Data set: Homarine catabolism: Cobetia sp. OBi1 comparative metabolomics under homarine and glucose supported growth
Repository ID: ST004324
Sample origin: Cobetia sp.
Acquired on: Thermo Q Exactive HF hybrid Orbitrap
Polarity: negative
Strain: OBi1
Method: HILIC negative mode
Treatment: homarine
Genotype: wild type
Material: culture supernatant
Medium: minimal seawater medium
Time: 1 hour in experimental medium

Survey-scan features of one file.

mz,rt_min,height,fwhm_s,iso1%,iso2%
61.987,0.10,2.5e7,9,-,-
85.999,0.10,5.4e6,7,-,-
116.928,0.10,4.0e6,4,-,-
96.959,0.10,1.3e6,10,-,-
95.024,0.10,8.4e5,3,-,-
85.028,0.10,8.4e5,18,-,-
159.067,0.10,6.7e5,4,-,-
110.035,0.10,6.4e5,4,-,-
123.055,0.10,5.8e5,3,-,-
81.045,0.10,5.8e5,4,-,-
72.992,0.10,5.4e5,4,-,-
98.024,0.10,5.3e5,6,-,-
99.019,0.10,4.6e5,6,-,-
94.029,0.10,3.9e5,4,-,-
146.965,0.12,1.3e6,6,-,-
157.015,0.12,1.1e6,235,-,-
80.964,0.13,2.8e6,23,-,-
158.008,0.13,7.1e5,83,-,-
91.021,0.13,3.7e5,29,-,-
209.949,0.15,1.4e6,4,-,-
73.028,0.15,5.4e5,29,-,-
135.944,0.18,1.8e6,6,-,-
117.018,0.18,4.4e5,9,-,-
83.024,0.24,1.4e6,7,-,-
107.035,0.24,1.0e6,5,-,-
65.013,0.24,7.6e5,6,-,-
91.029,0.24,7.3e5,6,-,-
92.024,0.24,7.0e5,7,-,-
135.944,0.26,1.8e6,184,-,-
68.013,0.27,3.9e5,6,-,-
75.008,0.29,6.2e5,223,-,-
117.018,0.29,3.8e5,17,-,-
91.029,0.36,5.1e5,4,-,-
137.940,0.37,6.8e5,34,-,-
116.928,0.39,1.6e6,56,-,-
76.969,0.39,1.1e6,20,-,-
214.082,0.45,6.4e5,19,-,-
80.964,0.51,1.5e6,6,-,-
336.328,0.56,3.8e5,129,-,-
80.964,0.59,1.4e6,16,-,-
76.969,0.67,1.4e6,17,-,-
107.035,0.72,5.5e5,6,-,-
132.056,0.72,4.4e5,6,-,-
91.029,0.72,4.1e5,5,-,-
83.024,0.87,1.4e6,4,-,-
107.035,0.87,1.0e6,3,-,-
91.029,0.87,6.3e5,4,-,-
92.024,0.87,4.1e5,6,-,-
132.056,0.89,5.2e5,7,-,-
80.964,0.92,1.4e6,32,-,-
237.125,0.92,4.1e5,79,-,-
76.969,0.94,1.5e6,13,-,-
61.987,0.98,4.6e6,5,-,-
107.035,1.09,9.6e5,4,-,-
132.056,1.09,5.9e5,4,-,-
91.029,1.09,5.3e5,4,-,-
145.051,1.09,5.3e5,6,-,-
92.024,1.09,4.1e5,4,-,-
136.051,1.09,3.9e5,6,-,-
163.062,1.09,3.8e5,6,-,-
61.987,1.19,4.5e6,8,-,-
411.057,1.23,3.7e5,58,-,-
76.969,1.25,1.6e6,32,-,-
172.957,1.34,9.1e5,60,-,-
107.035,1.34,5.2e5,5,-,-
214.082,1.37,5.0e5,10,-,-
107.035,1.47,9.4e5,3,-,-
132.056,1.47,5.8e5,4,-,-
236.096,1.47,5.5e5,7,-,-
91.029,1.47,4.5e5,3,-,-
120.056,1.47,3.8e5,6,-,-
326.086,1.48,2.0e6,8,20,5
293.176,1.48,9.8e5,9,20,-
253.145,1.48,5.7e5,7,15,-
193.087,1.48,3.7e5,7,-,-
281.119,1.50,4.2e5,7,22,-
274.999,1.51,8.7e5,11,-,-
237.129,1.53,4.0e6,7,19,-
255.103,1.53,6.0e5,7,-,-
281.151,1.53,5.7e5,8,21,-
61.987,1.55,4.0e6,5,-,-
253.087,1.56,1.5e7,6,19,2
209.097,1.58,1.5e6,11,18,-
269.082,1.58,8.7e5,10,20,-
251.108,1.58,8.4e5,6,21,-
157.123,1.59,9.4e6,6,8,-
298.055,1.59,9.1e6,7,17,5
171.139,1.59,6.0e5,12,-,-
199.134,1.59,4.1e5,10,-,-
227.038,1.61,8.0e6,6,10,7
221.082,1.61,1.9e6,6,15,18
267.067,1.61,1.7e6,7,-,-
165.055,1.61,8.3e5,6,-,-
61.001,1.61,4.2e5,50,-,-
177.092,1.62,9.4e5,7,-,-
194.082,1.62,9.0e5,7,-,-
212.075,1.64,6.3e8,10,10,4
141.000,1.64,1.3e6,11,-,-
148.112,1.64,4.2e5,10,-,-
143.107,1.65,1.0e7,7,10,-
213.023,1.65,3.4e6,7,13,-
173.118,1.65,2.8e6,6,-,-
253.051,1.65,1.5e6,6,23,-
61.987,1.67,4.4e6,8,-,-
211.278,1.67,5.2e5,12,-,-
211.097,1.67,5.1e5,7,-,-
212.876,1.67,5.1e5,11,-,-
212.132,1.67,4.7e5,11,-,-
339.200,1.67,4.4e5,34,-,-
159.102,1.67,3.8e5,11,-,-
256.237,1.70,5.5e5,275,-,-
241.018,1.71,3.0e6,6,13,-
251.072,1.71,5.5e5,8,-,-
185.118,1.71,5.2e5,8,-,-
207.082,1.73,2.1e6,7,17,-
215.002,1.73,1.7e6,6,-,-
225.056,1.76,1.6e6,8,11,-
228.070,1.76,1.5e6,10,15,-
129.091,1.78,1.1e7,6,7,-
181.991,1.78,9.5e6,6,7,4
210.060,1.78,5.4e5,30,-,-
61.987,1.79,4.4e6,8,-,-
80.964,1.79,1.3e6,28,-,-
145.086,1.79,9.3e5,5,-,-
171.102,1.79,9.2e5,15,-,-
227.002,1.81,1.1e6,8,-,-
232.968,1.81,4.5e5,7,-,-
207.012,1.82,3.0e6,6,12,-
200.986,1.84,5.3e5,8,-,-
62.996,1.85,7.7e6,259,-,-
184.991,1.87,5.4e5,6,-,-
182.155,1.88,1.7e6,9,11,-
243.034,1.88,9.5e5,6,-,-
139.022,1.88,6.6e5,6,-,-
187.134,1.88,4.9e5,9,-,-
255.233,1.90,2.9e6,292,-,-
199.007,1.93,1.9e8,6,8,4
215.002,1.93,2.3e6,7,16,-
193.050,1.93,9.0e5,6,-,-
298.933,1.93,6.8e5,4,-,-
135.044,1.93,6.3e5,7,-,-
155.988,1.93,4.1e5,7,-,-
399.022,1.94,1.7e6,4,16,-
165.055,1.94,1.7e6,6,9,-
83.024,1.94,1.5e6,5,-,-
93.034,1.94,7.1e5,10,-,-
91.029,1.94,5.7e5,10,-,-
137.024,1.94,5.4e5,5,-,-
92.024,1.94,5.1e5,6,-,-
269.083,1.94,4.9e5,9,-,-
115.076,1.96,8.8e7,6,7,-
183.102,1.96,7.4e5,6,-,-
311.169,1.96,6.9e5,136,-,-
237.077,1.96,5.3e5,9,-,-
457.076,1.96,5.1e5,8,-,-
180.033,1.97,1.2e6,6,-,-
325.185,1.97,6.0e5,272,-,-
96.976,1.97,5.9e5,129,-,-
199.097,1.97,4.1e5,10,-,-
248.974,1.99,1.1e7,831,-,-
107.035,1.99,6.5e5,12,-,-
372.973,1.99,4.2e5,11,-,-
239.002,2.00,7.6e5,6,-,-
132.056,2.00,4.2e5,4,-,-
61.995,2.02,9.9e6,259,-,-
171.012,2.02,1.2e6,6,-,-
149.076,2.02,4.7e5,7,-,-
131.071,2.05,5.7e5,7,-,-
184.991,2.07,5.6e7,8,8,4
185.990,2.07,3.8e5,6,-,-
76.969,2.08,1.9e6,37,-,-
214.082,2.08,6.1e5,12,-,-
214.145,2.08,6.0e5,6,-,-
213.023,2.10,6.6e5,6,-,-
157.086,2.10,5.6e5,12,-,-
135.044,2.10,5.4e5,5,-,-
173.118,2.11,7.7e5,7,-,-
61.987,2.13,4.0e6,9,-,-
187.061,2.13,5.4e5,7,-,-
173.081,2.13,3.8e5,8,-,-
169.086,2.16,6.4e5,6,-,-
185.082,2.19,4.8e5,12,-,-
133.991,2.20,5.9e5,5,-,-
101.060,2.22,1.4e7,4,6,-
171.066,2.22,1.4e6,5,-,-
167.087,2.22,9.6e5,5,7,-
237.125,2.22,7.3e5,9,-,-
91.021,2.22,6.3e5,5,-,-
137.076,2.23,2.6e6,3,8,-
136.070,2.23,8.1e5,4,-,-
200.129,2.23,7.6e5,4,-,-
131.071,2.23,6.6e5,4,-,-
143.071,2.23,6.3e5,4,-,-
151.006,2.23,6.3e5,4,-,-
157.050,2.23,5.3e5,4,-,-
138.019,2.25,1.2e7,4,7,-
121.029,2.25,6.2e6,4,8,-
94.029,2.25,4.4e6,4,4,-
159.102,2.25,2.0e6,4,-,-
156.996,2.25,6.3e5,5,-,-
312.171,2.25,6.1e5,4,32,-
187.097,2.25,6.1e5,4,-,-
129.055,2.25,6.0e5,5,-,-
114.935,2.25,6.0e5,5,-,-
186.113,2.26,1.8e6,4,-,-
228.034,2.26,8.9e5,5,14,-
188.035,2.26,4.9e5,6,-,-
237.092,2.31,8.9e6,284,9,6
87.044,2.32,5.0e5,69,-,-
61.987,2.34,4.6e6,13,-,-
194.906,2.34,4.0e5,103,-,-
172.957,2.35,1.4e6,104,-,-
411.058,2.38,6.0e5,37,19,-
61.987,2.40,4.3e6,6,-,-
201.023,2.40,4.8e5,29,-,-
166.054,2.43,1.5e6,252,9,-
339.905,2.45,7.5e5,36,-,-
116.934,2.49,1.6e6,21,-,-
337.907,2.49,1.6e6,40,-,-
114.935,2.52,3.4e6,23,-,-
123.901,2.52,6.9e5,28,-,-
203.869,2.54,5.3e5,17,-,-
154.947,2.54,4.9e5,103,-,-
205.867,2.54,4.3e5,16,-,-
139.965,2.60,4.0e6,17,-,-
214.081,2.61,4.6e5,8,-,-
95.979,2.63,9.7e5,165,-,-
156.012,2.72,1.6e7,252,-,-
210.060,2.72,6.3e5,16,-,-
80.964,2.73,1.6e6,13,-,-
214.080,2.73,8.1e5,105,12,-
61.987,2.75,4.6e6,10,-,-
129.060,2.78,1.3e6,5,-,-
107.035,2.78,5.6e5,5,-,-
132.056,2.78,4.4e5,5,-,-
80.964,2.84,1.2e6,8,-,-
228.034,2.86,7.3e5,43,-,-
133.991,2.87,2.0e6,32,-,-
76.969,2.90,1.9e6,6,-,-
61.987,2.93,4.6e6,7,-,-
114.935,2.93,1.3e6,16,-,-
129.060,3.02,6.1e6,21,6,-
136.991,3.02,1.3e6,11,-,-
214.082,3.07,6.2e5,9,-,-
136.991,3.10,1.1e6,21,7,-
107.035,3.10,4.6e5,7,-,-
61.987,3.12,4.4e6,10,-,-
173.986,3.21,8.5e5,12,-,-
284.268,3.21,4.8e5,159,-,-
227.997,3.22,1.2e6,16,9,-
61.987,3.24,4.4e6,13,-,-
122.024,3.27,9.9e5,38,-,-
95.979,3.41,9.0e5,85,-,-
61.987,3.44,4.3e6,5,-,-
107.035,3.45,9.2e5,4,-,-
132.056,3.45,6.2e5,4,-,-
91.029,3.45,4.9e5,4,-,-
83.024,3.53,9.9e5,11,-,-
114.935,3.59,7.5e5,16,-,-
116.928,3.62,6.4e5,29,-,-
61.987,3.68,4.4e6,6,-,-
96.976,3.68,6.6e5,122,-,-
61.987,3.74,4.7e6,4,-,-
114.019,3.83,2.6e6,15,-,-
283.265,3.83,2.1e6,288,-,-
94.980,3.85,1.7e7,263,-,-
115.026,3.85,4.7e6,15,5,-
76.969,3.89,2.2e6,69,-,-
214.082,4.01,5.0e5,8,-,-
94.029,4.03,7.2e5,65,-,-
122.024,4.04,4.4e7,27,7,1
318.988,4.06,6.3e5,19,-,-
235.954,4.12,5.9e5,16,-,-
107.035,4.13,5.7e5,5,-,-
124.983,4.23,4.1e5,10,-,-
179.087,4.29,8.6e5,26,-,-
61.861,4.29,3.7e5,12,-,-
83.024,4.35,1.1e6,7,-,-
107.035,4.35,1.1e6,4,-,-
62.013,4.38,4.4e5,25,-,-
114.935,4.38,4.3e5,33,-,-
248.894,4.44,8.0e5,40,-,-
61.861,4.47,7.3e5,11,-,-
63.991,4.51,6.6e6,17,-,-
61.861,4.53,6.8e5,7,-,-
209.949,4.57,3.8e6,68,-,-
210.950,4.62,5.9e5,67,-,-
94.029,4.65,7.2e5,26,-,-
62.023,4.65,4.1e5,26,-,-
61.942,4.65,3.7e5,24,-,-
62.984,4.67,4.1e6,28,-,-
146.965,4.67,2.4e6,59,-,-
322.070,4.71,6.1e5,61,-,-
107.035,4.73,4.7e5,5,-,-
227.172,4.74,5.3e5,41,-,-
61.978,4.80,1.7e6,41,-,-
61.999,4.80,7.2e5,5,-,-
243.900,4.83,5.3e5,7,-,-
211.947,4.91,7.7e5,67,-,-
61.861,4.92,1.0e6,11,-,-
303.936,4.92,6.0e5,15,-,-
62.013,4.94,5.0e5,23,-,-
61.978,4.99,2.0e6,31,-,-
61.998,4.99,7.4e5,8,-,-
243.900,5.08,5.7e5,25,-,-
161.913,5.11,7.6e5,61,-,-
158.008,5.11,4.4e5,7,-,-
83.024,5.15,7.2e5,6,-,-
227.167,5.21,5.8e5,49,-,-
61.861,5.28,1.8e6,21,-,-
273.077,5.30,6.0e5,57,-,-
62.013,5.30,5.2e5,14,-,-
213.073,5.30,3.8e5,14,-,-
61.978,5.31,2.0e6,9,-,-
61.998,5.36,7.0e5,6,-,-
61.861,5.37,1.2e6,6,-,-
114.935,5.37,4.4e5,33,-,-
135.944,5.37,3.9e5,6,-,-
62.023,5.44,5.8e5,53,-,-
61.942,5.47,4.6e5,11,-,-
61.978,5.50,2.2e6,15,-,-
94.980,5.53,6.4e6,7,-,-
110.060,5.53,2.3e6,18,-,-
61.861,5.53,1.6e6,11,-,-
270.126,5.53,4.9e5,11,-,-
92.050,5.55,7.0e6,23,8,-
218.042,5.55,1.4e6,39,-,-
322.157,5.55,7.4e5,12,-,-
154.050,5.55,4.6e5,15,-,-
229.098,5.56,5.8e6,18,15,-
170.084,5.56,1.8e6,19,-,-
177.067,5.56,1.6e6,31,-,-
185.108,5.56,1.4e6,18,-,-
199.036,5.59,2.3e6,25,-,-
355.090,5.59,1.0e6,27,-,-
336.084,5.62,1.0e6,24,-,-
157.015,5.62,4.1e5,11,-,-
448.149,5.63,5.3e5,23,-,-
247.109,5.66,9.4e5,20,-,-
61.861,5.69,1.6e6,11,-,-
337.907,5.69,3.9e5,4,-,-
62.114,5.71,1.9e6,81,-,-
61.951,5.71,6.8e5,54,-,-
61.978,5.76,2.2e6,8,-,-
62.013,5.76,8.5e5,23,-,-
61.996,5.78,2.5e6,59,-,-
227.160,5.79,5.8e5,15,-,-
61.861,5.90,1.5e6,9,-,-
61.942,5.91,5.6e5,29,-,-
213.073,5.93,3.9e5,17,-,-
61.987,6.00,1.6e9,111,-,-
61.861,6.03,1.7e6,7,-,-
62.991,6.04,2.4e6,100,-,-
124.983,6.04,1.0e6,28,-,-
227.158,6.04,6.7e5,23,-,-
146.965,6.06,1.9e6,34,-,-
243.900,6.07,1.4e6,19,-,-
241.899,6.07,7.9e5,17,-,-
62.032,6.07,6.3e5,44,-,-
273.077,6.09,7.5e5,34,-,-
245.895,6.09,5.0e5,20,-,-
61.996,6.10,2.9e6,16,-,-
63.991,6.12,1.5e7,105,-,-
61.962,6.12,8.7e5,7,-,-
61.951,6.12,6.2e5,21,-,-
62.984,6.13,7.7e6,98,-,-
211.946,6.13,9.4e5,10,-,-
325.185,6.13,4.6e5,61,-,-
61.861,6.16,1.5e6,9,-,-
227.154,6.19,4.7e5,21,-,-
322.070,6.21,4.3e5,19,-,-
172.991,6.21,3.8e5,23,-,-
161.913,6.22,8.1e5,35,-,-
107.035,6.22,6.0e5,8,-,-
311.169,6.24,4.9e5,92,-,-
62.023,6.27,5.7e5,4,-,-
61.861,6.28,1.1e6,14,-,-
179.087,6.30,7.8e5,30,-,-
61.996,6.32,1.7e6,14,-,-
157.123,6.34,4.3e5,186,-,-
62.996,6.40,4.1e6,13,-,-
209.949,6.42,5.1e6,36,15,-
284.980,6.42,5.5e5,14,-,-
83.024,6.43,1.3e6,4,-,-
107.035,6.43,1.0e6,4,-,-
88.003,6.47,4.3e5,44,-,-
76.969,6.50,1.8e6,13,-,-
89.023,6.50,1.1e6,18,-,-
200.002,6.55,2.3e7,26,7,5
95.979,6.55,9.9e5,56,-,-
256.237,6.58,4.1e5,68,-,-
96.976,6.61,5.8e5,26,-,-
107.035,6.62,5.9e5,4,-,-
132.056,6.62,4.7e5,5,-,-
235.954,6.70,6.1e5,45,-,-
107.035,6.76,7.1e5,8,-,-
132.056,6.80,4.6e5,8,-,-
237.092,6.85,1.4e7,92,8,4
145.051,6.86,3.9e5,13,-,-
214.018,6.89,7.1e5,16,11,-
